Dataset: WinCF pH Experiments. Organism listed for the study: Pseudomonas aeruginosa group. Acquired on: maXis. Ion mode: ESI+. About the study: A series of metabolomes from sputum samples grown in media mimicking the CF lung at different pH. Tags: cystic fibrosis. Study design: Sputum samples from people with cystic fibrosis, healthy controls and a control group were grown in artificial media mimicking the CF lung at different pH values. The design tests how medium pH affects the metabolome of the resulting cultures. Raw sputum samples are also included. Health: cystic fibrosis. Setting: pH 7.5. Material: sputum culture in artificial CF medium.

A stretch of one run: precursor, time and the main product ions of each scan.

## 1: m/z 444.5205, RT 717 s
121.084,85
132.118,121
159.136,75
185.006,75
331.258,78
341.261,83
345.238,97
399.298,75
442.467,377
444.519,1000

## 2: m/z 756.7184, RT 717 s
184.101,1000
244.289,121
264.303,151
313.326,131
314.325,123
403.297,136
494.666,207
665.236,116
688.720,324
689.722,126

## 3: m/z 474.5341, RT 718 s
107.090,489
133.104,460
243.184,540
249.217,345
267.214,367
272.170,353
306.287,345
403.376,403
427.309,345
474.533,1000

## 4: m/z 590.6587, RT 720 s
137.133,221
139.105,215
307.354,275
308.340,821
309.343,391
326.381,254
452.548,248
588.614,272
588.700,224
590.655,1000

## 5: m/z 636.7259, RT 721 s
151.168,83
250.292,123
252.307,182
264.309,1000
265.313,159
266.318,116
278.323,77
282.325,252
311.344,66
634.689,90

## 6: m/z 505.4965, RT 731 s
109.103,530
125.133,583
147.115,599
163.145,576
213.243,515
256.260,924
256.298,833
265.242,583
284.293,1000
490.535,576

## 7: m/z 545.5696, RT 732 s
111.097,97
236.281,109
264.306,478
282.322,217
308.340,92
333.342,92
511.452,121
542.647,209
543.558,105
545.571,1000

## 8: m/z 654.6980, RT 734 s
132.122,1000
133.125,135
197.218,107
263.276,136
264.305,114
283.324,162
411.409,119
588.620,375
590.612,136
616.659,136

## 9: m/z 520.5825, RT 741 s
107.085,171
109.104,195
127.142,147
245.227,194
282.282,171
282.320,150
464.527,173
482.525,459
515.652,164
520.579,1000

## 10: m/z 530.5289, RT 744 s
117.068,244
124.086,214
125.081,217
145.130,230
251.127,207
258.287,207
347.305,224
411.394,298
528.551,1000
530.532,427

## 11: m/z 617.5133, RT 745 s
154.101,159
166.094,154
224.238,161
253.274,181
255.131,178
323.309,161
335.282,152
483.535,200
615.599,173
617.517,1000

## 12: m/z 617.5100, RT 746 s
110.067,70
111.093,73
114.090,67
139.087,77
163.109,66
177.110,71
310.294,65
380.426,83
615.580,84
617.511,1000

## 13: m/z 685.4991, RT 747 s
161.082,131
219.220,150
301.209,123
307.286,125
413.253,125
429.076,119
617.512,1000
618.519,414
619.519,195
683.594,152

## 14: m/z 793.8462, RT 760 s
184.073,104
284.163,226
286.182,305
287.183,174
288.195,250
325.268,116
482.528,272
483.533,126
508.544,1000
509.545,496

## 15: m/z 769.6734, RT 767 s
184.071,548
260.162,1000
261.159,198
313.270,192
508.545,269
509.540,302
530.522,179
643.519,192
766.804,215
769.676,229

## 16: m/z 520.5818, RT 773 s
254.293,313
264.265,601
268.302,572
282.315,724
371.267,296
482.528,638
483.529,387
506.562,317
518.554,354
520.584,1000

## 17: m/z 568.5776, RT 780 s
124.090,77
254.285,111
283.316,75
284.294,95
286.177,68
302.305,70
505.345,73
550.569,110
566.625,137
568.578,1000

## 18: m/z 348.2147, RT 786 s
121.071,61
148.086,400
148.106,93
149.092,100
177.027,78
206.138,68
230.140,1000
230.175,87
231.143,341
248.156,77

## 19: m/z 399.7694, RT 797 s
184.072,1000
264.265,379
293.153,253
321.207,272
332.223,264
339.221,428
340.220,371
371.260,283
371.758,283
380.268,360

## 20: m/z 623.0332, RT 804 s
266.910,153
330.021,155
366.666,169
434.853,155
467.394,148
477.995,317
540.004,674
558.028,153
588.303,158
623.027,1000
